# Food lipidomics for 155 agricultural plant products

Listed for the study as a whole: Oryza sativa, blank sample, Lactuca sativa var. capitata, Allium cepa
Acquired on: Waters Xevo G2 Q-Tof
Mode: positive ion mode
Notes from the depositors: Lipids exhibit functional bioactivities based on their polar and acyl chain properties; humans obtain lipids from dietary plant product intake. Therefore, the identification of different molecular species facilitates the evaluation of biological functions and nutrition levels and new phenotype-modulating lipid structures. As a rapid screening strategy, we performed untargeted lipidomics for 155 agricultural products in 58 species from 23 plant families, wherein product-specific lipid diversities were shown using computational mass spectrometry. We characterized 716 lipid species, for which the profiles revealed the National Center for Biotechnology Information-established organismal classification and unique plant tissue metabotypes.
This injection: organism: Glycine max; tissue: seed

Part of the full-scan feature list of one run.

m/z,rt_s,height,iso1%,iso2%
970.818,447,2.6e3,-,-
968.789,447,2.6e3,67,-
688.498,447,1.2e3,-,-
911.674,447,1.2e3,-,-
852.703,449,2.7e3,-,-
576.569,449,2.1e3,-,-
971.836,449,1.9e3,-,-
989.834,449,1.6e3,-,-
945.740,449,1.4e3,-,-
1045.901,449,1.3e3,-,-
897.746,451,3.5e3,-,-
916.642,451,3.5e3,-,-
984.824,451,3.1e3,73,-
915.103,451,2.6e3,-,-
1044.878,451,2.5e3,59,-
915.537,451,1.9e3,-,-
877.761,451,1.6e3,-,-
195.126,451,6.4e2,-,-
1000.831,451,6.4e2,-,-
601.517,451,6.2e2,-,-
718.536,453,2.9e3,-,-
1180.966,453,2.4e3,67,-
279.159,453,1.1e3,-,-
183.104,453,9.8e2,-,-
427.387,453,5.6e2,-,-
691.509,455,3.6e3,-,-
419.315,455,2.3e3,-,-
392.288,455,1.6e3,-,-
886.764,455,7.9e2,-,-
962.862,455,7.3e2,-,-
399.344,455,5.8e2,-,-
1012.846,455,5.3e2,-,-
983.826,457,2.9e3,-,-
876.765,457,2.5e3,-,-
922.814,457,2.3e3,-,-
923.774,457,1.7e3,78,-
981.812,457,1.6e3,-,-
1020.833,457,6.5e2,-,-
948.808,459,3.2e3,-,-
937.774,459,8.2e2,-,-
995.836,459,6.6e2,-,-
969.826,461,3.7e3,-,-
913.664,461,3.1e3,-,-
1022.843,461,2.9e3,-,-
963.778,461,2.9e3,-,-
964.844,461,8.4e2,-,-
968.814,463,3.6e3,-,-
946.752,463,2.0e3,-,-
911.699,463,1.1e3,-,-
1007.866,463,1.1e3,-,-
987.859,463,8.4e2,-,-
910.727,465,3.6e3,-,-
947.772,465,3.1e3,95,-
419.308,465,1.9e3,-,-
961.819,465,1.7e3,-,-
188.958,465,1.1e3,-,-
891.604,465,9.3e2,-,-
1021.884,465,8.3e2,-,-
998.809,465,6.3e2,-,-
916.958,468,1.8e3,-,-
996.800,468,1.3e3,-,-
211.130,468,1.2e3,-,-
697.473,468,7.8e2,-,-
991.859,468,7.4e2,-,-
719.540,468,6.7e2,-,-
1046.889,470,1.4e3,92,-
190.957,470,1.2e3,-,-
878.780,472,2.5e3,-,-
922.843,472,2.0e3,-,-
1159.986,472,1.3e3,-,-
1016.862,472,1.0e3,-,-
984.826,474,2.4e3,-,-
878.749,476,2.5e3,-,-
1006.829,476,6.8e2,-,-
964.798,478,3.5e3,94,-
950.803,478,2.8e3,-,-
900.765,478,2.1e3,-,-
915.675,478,1.7e3,-,-
830.707,481,2.4e3,-,-
900.711,481,1.9e3,-,-
918.646,481,1.5e3,-,-
888.771,483,1.2e3,-,-
951.772,483,1.2e3,-,-
967.805,483,6.5e2,-,-
1191.978,485,3.7e3,-,-
716.519,485,3.6e3,-,-
930.812,485,3.6e3,-,-
975.863,485,2.3e3,-,-
952.793,485,1.4e3,-,-
251.186,485,1.2e3,-,-
1165.972,485,1.0e3,-,-
228.195,485,9.8e2,-,-
190.957,485,9.3e2,-,-
935.612,485,7.5e2,-,-
969.821,487,3.4e3,-,-
1000.848,489,3.1e3,-,-
918.681,489,1.7e3,-,-
599.490,491,1.0e3,-,-
895.618,494,2.7e3,-,-
980.824,498,1.4e3,36,-
